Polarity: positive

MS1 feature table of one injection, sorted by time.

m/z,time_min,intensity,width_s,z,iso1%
100.510,4.25,7.1e0,4,-,-
362.102,4.27,1.8e1,3,-,-
449.105,4.28,3.0e1,4,-,-
115.963,4.29,1.1e1,3,-,-
486.026,4.29,7.1e0,2,-,-
1836.394,4.30,3.1e1,3,1,135
600.174,4.30,1.5e1,3,-,-
529.037,4.30,5.0e1,3,-,-
651.082,4.30,4.6e1,5,-,-
536.223,4.30,3.4e1,3,-,-
646.071,4.30,1.6e1,4,-,-
533.167,4.30,1.5e1,3,-,-
1228.267,4.30,1.3e1,3,-,-
623.121,4.31,1.0e1,6,-,-
143.963,4.33,9.1e0,8,-,-
158.004,4.34,3.0e1,9,-,-
577.150,4.34,2.2e1,3,1,36
279.170,4.35,1.6e1,4,-,-
111.021,4.35,3.3e1,16,-,-
612.154,4.35,1.4e1,6,-,-
130.965,4.36,4.9e1,9,-,-
130.009,4.36,1.1e1,8,-,-
102.092,4.36,9.1e0,6,-,-
154.993,4.37,1.1e1,7,-,-
142.961,4.37,6.1e0,7,-,-
611.157,4.38,3.6e1,5,-,-
102.014,4.38,1.2e1,13,-,-
395.093,4.39,2.1e1,3,-,-
147.040,4.39,2.0e1,2,-,-
112.015,4.39,1.5e1,7,-,-
100.510,4.39,8.1e0,5,-,-
105.035,4.40,4.2e1,4,-,-
664.091,4.41,2.0e1,5,-,-
169.976,4.41,8.3e0,4,-,-
139.023,4.41,6.1e0,6,-,-
665.091,4.41,2.2e1,6,-,-
145.936,4.41,1.2e1,4,-,-
1412.382,4.42,4.3e1,3,-,-
819.190,4.43,5.0e1,3,-,-
1464.274,4.43,3.0e1,3,-,-
820.182,4.43,1.8e1,4,-,-
785.184,4.44,2.3e1,3,-,-
657.159,4.44,1.9e1,5,-,-
682.145,4.45,2.5e1,3,-,-
421.060,4.45,1.4e1,3,-,-
678.577,4.45,1.1e1,3,-,-
145.928,4.47,1.4e1,10,-,-
159.971,4.47,9.1e0,3,-,-
579.165,4.48,4.3e1,5,-,-
155.037,4.48,1.2e1,7,-,-
110.018,4.48,1.2e1,4,-,-
611.160,4.49,3.2e1,6,-,-
737.412,4.50,2.3e1,3,-,-
496.216,4.51,2.1e1,4,-,-
115.965,4.51,1.5e1,19,-,-
594.148,4.52,1.4e1,5,-,-
117.963,4.52,7.1e0,7,-,-
169.981,4.52,1.1e1,5,-,-
653.128,4.53,5.2e1,5,-,-
141.959,4.55,5.1e1,9,-,-
279.167,4.55,5.0e1,5,-,-
715.131,4.55,4.1e1,3,-,-
111.982,4.55,1.2e1,4,-,-
593.148,4.57,2.9e1,4,-,-
611.145,4.57,2.6e1,3,-,-
102.010,4.57,1.2e1,3,-,-
112.962,4.57,1.4e1,5,-,-
627.160,4.57,1.1e1,4,-,-
159.964,4.58,9.1e0,11,-,-
149.948,4.59,6.8e0,6,-,-
186.961,4.62,3.8e1,8,-,-
611.155,4.62,2.5e1,3,-,-
171.995,4.62,1.0e1,6,-,-
128.949,4.63,4.1e1,4,-,-
158.004,4.63,3.7e1,22,-,-
130.007,4.63,1.4e1,12,-,-
565.153,4.63,1.3e1,6,-,-
117.933,4.63,8.1e0,11,-,-
100.507,4.63,1.0e1,6,-,-
671.183,4.66,8.1e0,3,-,-
554.224,4.67,1.2e1,5,-,-
594.166,4.68,3.3e1,4,-,-
102.091,4.68,7.1e0,8,-,-
625.165,4.68,4.6e1,3,-,-
143.963,4.68,6.9e0,5,-,-
578.132,4.70,1.4e1,5,-,-
117.941,4.71,1.2e1,5,-,-
141.963,4.72,4.3e1,5,-,-
735.897,4.74,1.0e1,4,-,-
111.984,4.74,1.6e1,7,-,-
100.505,4.75,1.1e1,9,-,-
655.182,4.76,5.2e1,3,-,-
331.084,4.77,1.4e1,3,-,-
131.970,4.77,7.1e0,4,-,-
480.109,4.78,3.0e1,5,-,-
578.162,4.78,2.3e1,5,-,-
102.016,4.79,1.4e1,6,-,-
186.958,4.79,3.9e1,14,-,-
115.969,4.79,1.5e1,5,-,-
139.027,4.79,6.1e0,5,-,-
449.118,4.81,1.2e1,5,-,-
128.952,4.83,5.0e1,14,-,-
624.274,4.84,2.2e1,3,-,-
375.003,4.85,3.6e1,3,-,-
822.265,4.85,8.1e0,3,-,-
209.152,4.86,1.9e1,3,-,-
812.668,4.87,2.4e1,3,2,137
811.149,4.87,1.4e1,2,-,-
112.956,4.87,1.1e1,7,-,-
799.192,4.88,1.7e1,4,-,-
102.013,4.88,1.1e1,4,-,-
413.070,4.89,3.7e1,4,-,-
1595.299,4.89,2.7e1,4,-,-
798.156,4.89,2.7e1,4,-,-
1263.336,4.89,2.7e1,3,-,-
1564.341,4.89,2.5e1,4,-,-
793.189,4.90,5.2e1,4,-,-
770.221,4.90,4.1e1,3,-,-
776.223,4.90,2.4e1,5,-,-
414.559,4.90,1.1e1,2,-,-
479.109,4.90,9.8e0,4,-,-
578.149,4.91,2.0e1,5,-,-
626.193,4.91,1.0e1,5,-,-
596.176,4.92,1.9e1,5,-,-
596.286,4.93,2.5e1,5,-,-
678.175,4.93,8.1e0,3,-,-
143.040,4.94,7.1e0,8,-,-
301.068,4.95,4.6e1,3,-,-
111.983,4.95,1.8e1,9,-,-
207.067,4.96,3.5e1,3,-,-
112.014,4.97,1.6e1,4,-,-
156.972,4.98,1.0e1,4,-,-
182.191,5.00,4.6e1,4,-,-
578.157,5.00,2.3e1,3,-,-
535.216,5.01,7.1e0,5,-,-
117.942,5.01,6.1e0,4,-,-
700.175,5.01,1.3e1,4,-,-
596.142,5.01,1.2e1,4,-,-
594.272,5.02,2.3e1,6,-,-
141.958,5.03,4.5e1,14,-,-
102.016,5.03,1.3e1,6,-,-
100.507,5.04,1.2e1,4,-,-
569.809,5.05,1.8e1,3,2,50
655.186,5.06,3.7e1,3,-,-
115.969,5.07,1.4e1,10,-,-
561.160,5.07,7.1e0,4,-,-
610.186,5.07,3.5e1,4,-,-
112.959,5.07,1.7e1,9,-,-
597.157,5.07,6.6e0,5,-,-
596.277,5.08,2.2e1,4,-,-
110.020,5.10,1.7e1,13,-,-
510.138,5.11,1.7e1,3,-,-
130.013,5.11,1.4e1,5,-,-
158.005,5.12,2.9e1,18,-,-
127.041,5.12,2.4e1,2,-,-
145.048,5.12,9.1e0,4,-,-
117.935,5.13,6.1e0,5,-,-
595.160,5.14,4.9e1,5,-,-
569.189,5.14,3.3e1,2,-,-
130.010,5.14,1.8e1,5,-,-
595.173,5.15,5.0e1,8,-,-
802.221,5.16,4.2e1,3,1,49
787.218,5.16,2.1e1,4,-,-
112.957,5.16,9.1e0,6,-,-
655.182,5.17,1.1e1,2,-,-
639.182,5.18,2.7e1,5,-,-
111.985,5.18,2.5e1,5,-,-
112.016,5.18,2.0e1,8,-,-
589.341,5.18,7.1e0,2,-,-
100.507,5.18,1.1e1,10,-,-
149.954,5.18,7.9e0,4,-,-
336.183,5.19,2.6e1,4,-,-
110.017,5.19,9.1e0,5,-,-
433.114,5.21,3.3e1,3,-,-
449.100,5.23,7.3e0,3,-,-
102.098,5.23,6.1e0,4,-,-
117.932,5.24,7.1e0,5,-,-
186.957,5.25,4.1e1,6,-,-
111.987,5.25,1.9e1,4,-,-
247.972,5.25,1.1e1,4,-,-
126.955,5.25,7.5e0,5,-,-
105.036,5.26,2.7e1,3,-,-
102.013,5.26,2.2e1,13,-,-
169.981,5.26,1.5e1,8,-,-
117.953,5.26,1.0e1,3,-,-
550.245,5.26,9.1e0,4,-,-
130.010,5.28,1.2e1,5,-,-
741.213,5.28,1.0e1,4,-,-
149.028,5.29,2.4e1,3,-,-
156.970,5.29,1.2e1,4,-,-
1038.651,5.29,1.6e1,4,-,-
112.965,5.29,1.3e1,3,-,-
142.961,5.29,7.1e0,3,-,-
1242.391,5.30,9.6e0,4,-,-
149.952,5.30,9.1e0,5,-,-
1530.286,5.31,4.7e1,3,1,100
525.127,5.31,4.2e1,4,-,-
1009.221,5.31,3.6e1,3,-,-
332.091,5.31,2.6e1,4,-,-
1024.183,5.31,1.0e1,4,-,-
